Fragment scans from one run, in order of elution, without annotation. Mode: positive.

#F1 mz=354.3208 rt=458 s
m/z (Th)     rel_int
-------------------------
97.0982      9
105.0381     2
115.0546     4
117.0760     14
121.0681     8
131.0903     19
147.0846     7
163.1143     6
170.1082     8
193.1771     8
194.1278     6
213.1152     7
229.2034     5
237.1113     6
263.2283     11
281.1309     6
290.2496     4
295.2823     10
302.2893     5
313.2889     27
331.3015     75
332.3016     27
333.2924     3
333.3590     1
335.2911     5
349.3137     14
350.3241     9
354.3195     100

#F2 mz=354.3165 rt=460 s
m/z (Th)     rel_int
-------------------------
101.0413     9
103.0589     8
109.0977     2
111.1124     6
113.0725     6
115.0550     4
117.0742     7
145.1024     10
197.0769     8
230.1505     2
242.0701     6
276.2838     6
283.2421     2
293.2336     5
296.2899     8
313.2182     6
313.2928     26
314.2888     2
331.3032     88
331.8946     2
332.3041     29
333.0449     2
333.2977     9
349.3069     7
354.3141     100

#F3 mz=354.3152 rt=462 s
m/z (Th)     rel_int
-------------------------
91.0578      5
95.0175      7
97.0340      5
97.1029      4
107.0518     3
113.0783     5
117.0780     3
125.1325     5
135.0862     4
143.0859     4
146.1009     4
170.1019     5
171.1454     4
211.0964     3
211.1856     4
226.1200     4
251.2687     5
278.0970     4
295.0873     3
313.2909     24
314.2932     5
319.3230     4
331.3035     100
332.3029     42
335.2202     5
349.3083     9
350.3160     5
354.3201     90

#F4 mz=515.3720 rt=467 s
m/z (Th)     rel_int
-------------------------
95.0910      21
133.1034     17
161.1315     33
173.1288     39
179.1395     19
182.0942     21
185.1150     31
187.1499     19
189.1650     42
191.1397     45
191.1790     54
205.1584     32
230.2001     17
231.2133     47
232.1842     21
233.1482     21
241.1453     17
241.1931     32
247.1653     48
262.2197     20
267.1906     22
277.1758     18
293.2174     17
339.2633     19
395.3351     44
437.3407     52
438.3438     18
515.3779     100

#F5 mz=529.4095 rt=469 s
m/z (Th)     rel_int
-------------------------
93.0690      8
95.0835      13
109.0982     6
113.0998     9
123.1131     6
131.0820     6
151.1146     5
167.0991     6
175.1478     5
187.1483     31
189.1640     9
193.1234     7
193.1598     8
201.1590     16
203.1305     6
203.1716     10
207.0656     5
235.1746     7
261.2447     7
329.2507     7
385.2416     6
449.3385     7
449.3637     10
467.3494     34
468.3563     22
482.9977     7
527.3747     14
529.4077     100

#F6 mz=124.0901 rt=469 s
m/z (Th)     rel_int
-------------------------
83.0607      4
115.9628     5
124.0864     100

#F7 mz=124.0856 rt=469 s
m/z (Th)     rel_int
-------------------------
115.9637     2
124.0867     100

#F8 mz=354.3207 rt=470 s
m/z (Th)     rel_int
-------------------------
89.0424      4
95.0168      6
97.0996      9
99.0641      5
107.0531     4
111.0650     3
111.1167     3
117.0692     6
119.0884     3
123.0755     3
131.0886     10
135.0853     3
145.1038     3
149.0946     2
170.1216     3
253.2859     5
254.1178     6
254.1421     3
261.2247     3
275.2334     7
293.2690     3
295.2846     4
313.2918     19
314.2972     5
331.3022     100
332.2974     11
349.3091     9
354.3190     90

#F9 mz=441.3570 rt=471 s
m/z (Th)     rel_int
-------------------------
95.0875      14
137.1247     9
149.1278     8
161.1279     5
201.1636     5
205.1902     4
207.1695     5
209.0827     5
221.1481     4
235.1663     7
236.1055     4
249.1893     4
258.1815     6
284.2446     7
285.2803     7
297.2465     6
317.1340     5
331.2411     3
351.1852     5
364.3026     3
397.2850     5
404.0900     8
409.4614     18
439.3885     8
441.3557     100

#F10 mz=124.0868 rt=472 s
m/z (Th)     rel_int
-------------------------
123.0573     7
123.0914     15
124.0372     9
124.0878     100

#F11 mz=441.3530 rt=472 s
m/z (Th)     rel_int
-------------------------
99.0860      3
121.0986     6
124.0887     3
125.0944     4
153.0930     5
163.1453     6
183.1056     3
197.0788     3
203.1779     3
209.2037     2
211.1322     4
213.9451     3
219.1302     3
255.1184     4
312.1630     4
319.3026     5
320.1285     6
351.1707     2
381.1902     3
404.2563     3
406.2143     4
420.3266     4
426.4106     3
432.0543     1
439.2298     3
439.2567     6
441.3588     100

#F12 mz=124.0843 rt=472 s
m/z (Th)     rel_int
-------------------------
97.0727      4
124.0857     100

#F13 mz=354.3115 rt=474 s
m/z (Th)     rel_int
-------------------------
77.0075      5
111.0627     6
111.0868     7
113.0777     3
117.0739     12
119.0691     4
135.0877     5
154.0430     5
167.1078     3
203.1107     7
230.1441     4
231.1386     6
238.0360     4
251.2779     6
286.9578     3
302.2465     4
313.2952     36
314.2926     13
315.2827     4
329.2762     4
330.1451     3
331.3019     100
332.3040     22
333.2996     5
349.3025     5
349.3343     4
350.3178     5
351.3116     4

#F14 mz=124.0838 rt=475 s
m/z (Th)     rel_int
-------------------------
107.0556     1
124.0875     100

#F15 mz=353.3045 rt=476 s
m/z (Th)     rel_int
-------------------------
117.0741     7
118.0678     7
131.0892     17
168.1178     6
171.0790     9
180.0779     9
207.0606     5
245.2424     8
257.2239     6
261.2231     6
293.2584     6
313.2991     14
314.2850     5
314.3076     5
319.1824     1
331.3040     95
331.9523     2
332.3043     22
335.2922     5
349.3161     13
350.3258     7
353.2998     100

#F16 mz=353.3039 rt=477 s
m/z (Th)     rel_int
-------------------------
77.0047      7
95.0131      8
99.0627      4
101.0411     4
115.0536     3
117.0741     5
121.0713     3
125.0737     4
131.0869     6
135.0825     5
145.1035     3
147.0834     4
149.1069     3
224.1808     3
232.1391     3
244.2200     2
263.2384     3
279.2327     3
289.2481     3
295.2874     2
313.2900     22
314.3040     5
329.7812     3
330.8766     2
331.3012     87
332.3116     9
349.3136     5
353.3022     100

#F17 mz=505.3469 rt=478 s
m/z (Th)     rel_int
-------------------------
95.0867      3
135.1151     1
141.1649     1
181.1162     3
191.1220     3
273.1757     3
275.1243     2
311.2840     1
363.1689     2
363.2560     2
365.2676     2
404.3225     1
422.7108     2
442.3752     2
459.4033     2
464.3627     2
465.3588     2
467.3625     2
490.4270     4
497.5256     1
503.3464     1
503.3963     2
505.3510     100

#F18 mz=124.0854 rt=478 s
m/z (Th)     rel_int
-------------------------
124.0389     5
124.0889     100
124.1240     3

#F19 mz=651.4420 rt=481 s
m/z (Th)     rel_int
-------------------------
123.1156     6
133.0883     4
151.0746     3
175.1356     4
184.0723     5
211.0951     3
217.1568     3
231.1194     3
297.3315     3
306.1902     3
311.3013     7
317.8188     3
336.1911     3
350.2045     3
378.2073     3
395.2021     8
404.2047     3
427.3675     3
439.3664     3
463.3307     4
499.3484     3
505.3448     3
564.2928     3
605.4017     3
617.4823     3
648.4697     3
649.4382     10
651.4427     100

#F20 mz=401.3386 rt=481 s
m/z (Th)     rel_int
-------------------------
107.0863     13
151.0978     9
161.1274     9
175.1121     13
177.1169     23
182.0587     9
193.0293     5
195.1068     26
197.0837     24
211.1449     14
236.1058     17
253.1924     17
275.2377     8
283.1188     5
297.2958     24
304.2692     7
315.2681     14
329.1660     16
333.8523     6
343.1381     24
356.7715     7
365.8048     8
384.3647     13
385.0889     17
399.1747     25
399.2477     100
399.3615     26

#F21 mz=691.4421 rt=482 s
m/z (Th)     rel_int
-------------------------
126.1031     2
163.1119     2
165.9282     2
171.0869     2
189.1139     3
197.2276     2
209.0788     10
241.1862     2
251.1254     2
271.1632     2
289.2212     3
343.1904     2
409.2726     3
415.2368     4
416.2399     2
435.2024     8
437.2002     3
469.3755     3
483.3836     4
503.3471     2
505.3501     7
627.4734     2
654.4870     4
673.1805     3
676.5000     2
689.4169     6
689.4936     4
691.4354     100

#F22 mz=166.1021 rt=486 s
m/z (Th)     rel_int
-------------------------
107.0597     38
120.0791     41
124.0867     100

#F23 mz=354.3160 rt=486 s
m/z (Th)     rel_int
-------------------------
75.0280      3
97.1046      3
115.0600     2
117.0712     5
131.0897     3
132.0894     4
147.0826     4
161.0963     3
165.0965     3
167.1179     2
243.2150     2
251.2774     3
253.1555     3
280.2557     2
293.2657     2
295.2764     4
313.2922     3
314.2840     5
329.2825     1
331.3007     100
332.3040     15
333.3097     2
334.3189     4
343.9088     3
349.3070     5
349.3494     1
349.7411     1
354.3194     67

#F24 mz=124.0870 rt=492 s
m/z (Th)     rel_int
-------------------------
123.0916     10
124.0356     5
124.0868     100

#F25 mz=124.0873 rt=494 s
m/z (Th)     rel_int
-------------------------
123.0907     2
123.5379     1
124.0361     10
124.0870     100

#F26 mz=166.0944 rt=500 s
m/z (Th)     rel_int
-------------------------
124.0904     100
138.0590     28
149.0288     26
150.0673     26

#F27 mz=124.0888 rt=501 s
m/z (Th)     rel_int
-------------------------
107.0607     3
118.9434     1
124.0866     100

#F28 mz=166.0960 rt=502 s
m/z (Th)     rel_int
-------------------------
124.0852     20
125.0813     8
126.0751     7
148.0869     8
149.0372     7
149.0646     3
166.0956     100

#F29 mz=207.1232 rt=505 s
m/z (Th)     rel_int
-------------------------
124.0895     17
150.0582     4
165.1164     24
207.1259     100

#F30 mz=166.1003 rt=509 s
m/z (Th)     rel_int
-------------------------
124.0881     50
125.0676     13
148.0952     9
151.0206     7
166.0979     100

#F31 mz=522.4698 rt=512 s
m/z (Th)     rel_int
-------------------------
85.1024      21
99.1151      20
141.1645     23
155.1738     19
158.0490     14
205.1205     10
209.0765     10
213.1970     12
233.1809     21
255.2846     26
256.2696     16
290.8262     15
293.1413     11
301.0576     15
313.3109     77
322.1738     9
330.8395     18
379.3442     14
389.2947     7
447.3959     21
477.2962     7
504.1568     14
505.4475     100
506.4489     33
507.4355     16
519.4125     17
520.4100     17
522.4674     52

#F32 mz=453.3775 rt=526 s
m/z (Th)     rel_int
-------------------------
95.0848      14
137.1330     28
157.1067     9
166.0978     7
179.1769     10
191.1821     19
201.1683     31
202.1634     8
203.1782     28
204.1835     12
205.1936     9
209.0584     7
213.1617     11
215.1778     7
227.1833     11
239.1481     8
243.2072     9
245.1936     9
259.1679     8
263.2022     26
269.1044     13
273.1987     7
284.8133     12
296.2973     8
393.3621     21
394.3614     10
395.3433     7
453.3716     100

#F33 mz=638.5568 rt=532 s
m/z (Th)     rel_int
-------------------------
93.0727      5
99.1181      3
111.1192     4
113.1359     5
141.1610     4
175.1351     10
178.1476     3
197.2249     5
233.1708     7
255.2676     16
256.2773     3
291.2224     5
297.8255     2
305.1279     4
313.3028     23
354.3369     3
355.1526     2
363.2520     3
371.3591     14
433.1811     3
447.2915     2
453.0032     3
453.3562     3
541.9552     3
607.3958     3
621.5263     36
622.5295     16
638.5502     100

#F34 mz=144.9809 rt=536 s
m/z (Th)     rel_int
-------------------------
86.0406      10
103.9524     6
104.0496     11
112.0844     9
121.9656     100
122.9638     8
144.9797     58

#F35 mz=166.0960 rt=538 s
m/z (Th)     rel_int
-------------------------
124.0924     100
125.0639     22
125.0874     59
148.0933     36

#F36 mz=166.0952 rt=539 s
m/z (Th)     rel_int
-------------------------
85.0387      2
124.0860     13
125.0702     2
125.0884     2
150.0642     2
166.0982     100

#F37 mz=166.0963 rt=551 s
m/z (Th)     rel_int
-------------------------
124.0891     45
125.0868     7
149.0711     4
151.0263     2
166.0992     100

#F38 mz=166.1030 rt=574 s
m/z (Th)     rel_int
-------------------------
107.0571     26
124.0864     100
126.9125     9

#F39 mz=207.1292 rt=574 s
m/z (Th)     rel_int
-------------------------
84.0433      37
148.0848     30
149.0731     35
150.0885     44
165.0756     27
165.1133     100
166.1154     29
180.1416     16

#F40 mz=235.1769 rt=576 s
m/z (Th)     rel_int
-------------------------
86.0949      15
87.0998      11
168.0413     16
190.0196     18
224.0116     6
235.1805     100

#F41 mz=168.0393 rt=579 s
m/z (Th)     rel_int
-------------------------
126.0746     5
150.0637     26
151.0126     27
168.0377     100

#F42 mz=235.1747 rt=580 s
m/z (Th)     rel_int
-------------------------
86.0974      100
125.0907     38
136.0805     14
151.0102     45
169.0388     11
190.9622     43

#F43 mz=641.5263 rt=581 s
m/z (Th)     rel_int
-------------------------
97.0670      2
99.0423      1
127.0869     2
206.8658     1
226.1331     1
234.1182     2
301.0103     2
303.1364     2
304.9542     1
311.1295     1
331.2036     1
339.9706     1
367.1692     2
368.7654     2
381.1914     1
443.3573     2
461.0714     1
495.2656     1
515.0709     1
535.3497     2
537.5535     1
639.4141     3
639.5149     4
641.5355     100

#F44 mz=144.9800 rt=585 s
m/z (Th)     rel_int
-------------------------
87.0170      6
103.0515     7
103.9573     8
104.0447     12
104.8966     1
121.9668     100
121.9916     2
122.9684     5
129.0324     4
131.9585     3
144.9804     51

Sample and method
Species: Homo sapiens
Acquired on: maXis
Preparation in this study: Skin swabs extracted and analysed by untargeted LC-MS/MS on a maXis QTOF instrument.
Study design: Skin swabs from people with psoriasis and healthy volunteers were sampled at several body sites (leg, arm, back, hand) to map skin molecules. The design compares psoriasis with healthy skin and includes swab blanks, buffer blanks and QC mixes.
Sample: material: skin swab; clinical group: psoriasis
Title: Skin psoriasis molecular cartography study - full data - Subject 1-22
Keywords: Skin, Psoriasis
